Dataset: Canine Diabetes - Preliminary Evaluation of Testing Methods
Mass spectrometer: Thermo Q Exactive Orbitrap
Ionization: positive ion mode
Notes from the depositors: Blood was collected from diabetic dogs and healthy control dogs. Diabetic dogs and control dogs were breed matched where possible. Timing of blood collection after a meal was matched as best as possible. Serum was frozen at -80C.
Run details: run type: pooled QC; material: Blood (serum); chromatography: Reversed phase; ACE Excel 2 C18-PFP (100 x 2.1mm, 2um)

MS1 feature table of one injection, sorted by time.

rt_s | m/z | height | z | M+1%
493 | 149.0594 | 5.9e5 | 1 | 9
493 | 121.0646 | 2.5e5 | - | -
493 | 207.0622 | 1.6e6 | 1 | 10
493 | 211.1435 | 1.3e6 | 1 | 11
494 | 174.1121 | 1.8e6 | 1 | 11
494 | 188.1276 | 1.5e6 | 1 | 9
494 | 170.1171 | 1.4e6 | 1 | 10
494 | 210.1096 | 5.3e5 | 1 | 10
494 | 291.1443 | 3.6e5 | 1 | 14
494 | 147.5595 | 3.5e5 | - | -
494 | 154.5674 | 2.8e5 | - | -
494 | 128.1068 | 3.3e5 | - | -
494 | 132.1016 | 2.7e5 | - | -
494 | 156.1016 | 2.7e5 | - | -
494 | 234.1309 | 2.0e6 | 1 | 17
495 | 263.1382 | 9.1e5 | 1 | 15
495 | 220.1326 | 3.0e5 | 1 | 17
495 | 153.0438 | 1.6e6 | 2 | 14
495 | 89.5066 | 1.1e6 | - | -
495 | 173.5570 | 2.5e5 | 2 | 15
496 | 167.0699 | 1.8e6 | - | -
496 | 199.9871 | 7.7e5 | 1 | 5
496 | 175.0726 | 5.3e5 | - | -
496 | 79.0178 | 3.3e5 | - | -
496 | 230.1381 | 6.7e5 | 1 | 11
496 | 160.0516 | 1.2e6 | 2 | 15
496 | 419.1665 | 2.5e5 | 1 | 30
497 | 237.0517 | 5.5e5 | 1 | 11
497 | 181.0854 | 2.8e5 | 1 | 20
498 | 187.0960 | 1.6e6 | 1 | 10
498 | 163.0568 | 1.6e6 | 2 | 12
498 | 205.1065 | 9.7e5 | 1 | 10
498 | 153.1271 | 4.4e5 | 1 | 11
498 | 195.0989 | 3.9e5 | - | -
498 | 147.5638 | 2.6e5 | - | -
498 | 142.5436 | 2.5e5 | - | -
498 | 135.1165 | 2.5e5 | - | -
498 | 155.1063 | 2.0e6 | 1 | 10
498 | 147.0620 | 1.8e6 | - | -
498 | 137.0959 | 1.5e6 | 1 | 10
498 | 190.1433 | 7.5e5 | 1 | 10
498 | 227.0886 | 4.9e5 | 1 | 9
498 | 105.0908 | 4.0e5 | - | -
498 | 119.0854 | 3.7e5 | 1 | 11
498 | 151.5489 | 3.6e5 | - | -
498 | 530.7874 | 3.1e5 | 1 | 20
498 | 101.0234 | 2.7e5 | - | -
498 | 608.3842 | 2.5e5 | 1 | 28
498 | 167.5752 | 3.5e5 | 2 | 17
499 | 334.0158 | 3.6e5 | 1 | 15
500 | 89.5066 | 1.1e6 | - | -
500 | 139.0751 | 4.3e5 | - | -
500 | 137.1322 | 5.5e5 | 1 | 10
500 | 271.1144 | 4.1e5 | 1 | 14
500 | 94.0450 | 1.3e6 | - | -
501 | 143.1064 | 5.8e5 | 1 | 9
501 | 82.0221 | 4.8e5 | - | -
502 | 194.1148 | 7.3e5 | 1 | 10
502 | 234.1311 | 4.7e5 | 1 | 19
502 | 209.1143 | 2.7e5 | - | -
503 | 153.0907 | 1.2e6 | 1 | 11
503 | 146.0542 | 4.6e5 | - | -
503 | 276.1257 | 3.4e5 | - | -
503 | 216.1589 | 1.6e6 | 1 | 11
503 | 143.0701 | 4.3e5 | - | -
503 | 264.1950 | 1.1e6 | 1 | 20
503 | 211.1434 | 8.0e5 | 1 | 13
503 | 295.1143 | 6.4e5 | 1 | 14
503 | 140.0543 | 4.4e5 | - | -
504 | 159.1013 | 8.2e5 | 1 | 7
504 | 172.1328 | 6.8e5 | 1 | 12
504 | 233.1570 | 7.2e5 | - | -
504 | 143.0454 | 3.3e5 | - | -
505 | 266.0691 | 1.4e6 | - | -
505 | 162.0378 | 1.0e6 | 2 | 16
505 | 95.0853 | 9.5e5 | 1 | 10
505 | 227.1270 | 6.2e5 | 1 | 15
505 | 156.0478 | 6.1e5 | - | -
505 | 216.1224 | 6.1e5 | 1 | 11
505 | 79.0540 | 4.7e5 | - | -
505 | 395.1684 | 3.2e5 | 1 | 26
505 | 373.1846 | 3.1e5 | - | -
505 | 105.0698 | 1.8e6 | 1 | 11
505 | 133.5383 | 1.7e6 | - | -
505 | 282.0414 | 1.1e6 | 1 | 14
505 | 81.0697 | 1.1e6 | 1 | 8
505 | 118.0649 | 6.3e5 | 1 | 8
505 | 218.1379 | 5.3e5 | - | -
505 | 101.0233 | 4.6e5 | - | -
505 | 427.1031 | 4.6e5 | 1 | 25
505 | 79.0178 | 4.4e5 | - | -
505 | 251.1846 | 3.2e5 | - | -
505 | 230.1381 | 3.0e5 | - | -
505 | 141.5246 | 2.5e5 | - | -
505 | 417.1484 | 1.4e6 | 1 | 24
505 | 411.1314 | 1.3e6 | 1 | 22
505 | 146.0629 | 1.1e6 | - | -
505 | 225.0518 | 1.0e6 | 1 | 10
505 | 246.1329 | 7.4e5 | - | -
505 | 231.0598 | 5.6e5 | - | -
505 | 210.1117 | 5.5e5 | 1 | 21
505 | 198.0806 | 4.5e5 | - | -
505 | 426.0952 | 2.9e5 | - | -
505 | 208.0661 | 2.5e5 | - | -
505 | 143.1064 | 1.3e6 | 1 | 11
505 | 205.0969 | 9.8e5 | - | -
505 | 151.5491 | 6.8e5 | - | -
505 | 125.0959 | 5.4e5 | 1 | 5
505 | 273.1663 | 4.5e5 | - | -
505 | 272.0864 | 3.1e5 | - | -
505 | 201.1117 | 9.9e5 | 1 | 12
505 | 219.1221 | 8.4e5 | 1 | 14
505 | 183.1015 | 4.7e5 | - | -
505 | 241.1043 | 4.3e5 | - | -
505 | 145.0461 | 2.9e5 | - | -
505 | 146.5642 | 2.8e5 | - | -
506 | 167.1062 | 3.4e5 | - | -
506 | 170.0648 | 2.7e5 | - | -
506 | 279.1697 | 4.7e5 | 1 | 20
506 | 271.1145 | 3.3e5 | 1 | 13
507 | 89.5066 | 1.1e6 | - | -
507 | 127.1115 | 2.8e5 | - | -
507 | 194.1148 | 6.2e5 | 1 | 11
507 | 109.1011 | 3.9e5 | 1 | 10
508 | 184.1328 | 8.7e5 | 1 | 10
508 | 224.1251 | 5.8e5 | 1 | 11
508 | 197.1167 | 4.1e5 | 1 | 11
508 | 215.1272 | 1.7e6 | 1 | 13
508 | 233.1377 | 6.6e5 | 1 | 14
508 | 156.5593 | 4.3e5 | 2 | 18
508 | 177.0724 | 3.9e5 | 2 | 16
508 | 168.0671 | 2.9e5 | 2 | 19
508 | 255.1196 | 2.8e5 | 1 | 12
508 | 357.2348 | 2.7e5 | 2 | 30
510 | 89.5066 | 1.1e6 | - | -
510 | 82.0221 | 5.4e5 | - | -
510 | 161.5751 | 3.6e5 | - | -
510 | 240.0900 | 2.6e5 | - | -
510 | 141.0620 | 1.4e6 | - | -
510 | 161.1168 | 6.2e5 | 1 | 9
510 | 152.5699 | 3.6e5 | 2 | 12
510 | 97.1011 | 3.4e5 | - | -
511 | 127.5259 | 5.3e5 | - | -
511 | 88.0393 | 7.5e5 | - | -
511 | 160.0237 | 7.2e5 | - | -
511 | 150.0225 | 6.8e5 | 2 | 15
511 | 140.0542 | 4.1e5 | - | -
511 | 138.0127 | 1.4e6 | - | -
511 | 116.0341 | 9.7e5 | 1 | 4
511 | 132.0290 | 8.6e5 | 1 | 6
511 | 129.0075 | 7.8e5 | - | -
511 | 197.0077 | 5.9e5 | - | -
511 | 170.0339 | 5.0e5 | 2 | 15
511 | 256.0783 | 3.5e5 | 1 | 27
511 | 236.1486 | 9.6e5 | 1 | 9
511 | 217.5516 | 4.9e5 | 2 | 19
511 | 213.0177 | 3.3e5 | - | -
511 | 238.0955 | 3.0e5 | 2 | 20
512 | 149.5514 | 1.4e6 | - | -
512 | 158.5567 | 1.0e6 | 2 | 12
512 | 143.0700 | 7.7e5 | - | -
512 | 298.0954 | 2.6e5 | - | -
512 | 283.1143 | 4.9e5 | 1 | 16
512 | 306.1902 | 2.8e5 | - | -
514 | 194.0695 | 2.1e6 | 2 | 16
514 | 148.5533 | 2.0e6 | - | -
514 | 140.0679 | 2.0e6 | 1 | 6
514 | 254.0691 | 1.1e6 | 1 | 10
514 | 214.5826 | 1.0e6 | 2 | 18
514 | 136.5437 | 9.4e5 | - | -
514 | 270.0415 | 6.3e5 | 1 | 16
514 | 129.0908 | 6.2e5 | 1 | 7
514 | 387.1315 | 5.9e5 | 1 | 17
514 | 111.0802 | 5.7e5 | 1 | 8
514 | 139.0751 | 4.9e5 | - | -
514 | 159.5595 | 3.0e5 | 2 | 18
514 | 127.5383 | 7.0e5 | - | -
514 | 140.0629 | 3.4e5 | - | -
514 | 83.0854 | 2.5e5 | - | -
514 | 169.0855 | 1.6e6 | 1 | 10
514 | 89.5066 | 1.0e6 | - | -
514 | 191.0673 | 4.7e5 | 1 | 13
514 | 221.0778 | 2.5e5 | - | -
514 | 280.1534 | 1.7e6 | 1 | 18
515 | 181.0854 | 3.9e5 | 1 | 13
515 | 89.5066 | 1.2e6 | - | -
515 | 79.0178 | 2.9e5 | - | -
515 | 216.1224 | 2.6e5 | - | -
515 | 102.0058 | 2.5e5 | - | -
516 | 213.1115 | 1.3e6 | 1 | 12
516 | 230.1380 | 6.9e5 | 1 | 12
516 | 404.5549 | 4.4e5 | 3 | 72
516 | 258.1692 | 1.2e6 | 1 | 14
516 | 82.0221 | 4.8e5 | - | -
517 | 241.1038 | 2.1e6 | 1 | 12
517 | 149.5514 | 9.1e5 | - | -
517 | 158.5567 | 5.9e5 | 2 | 19
517 | 143.0699 | 5.3e5 | - | -
517 | 236.1485 | 3.5e5 | 1 | 12
517 | 279.1698 | 3.9e5 | 1 | 17
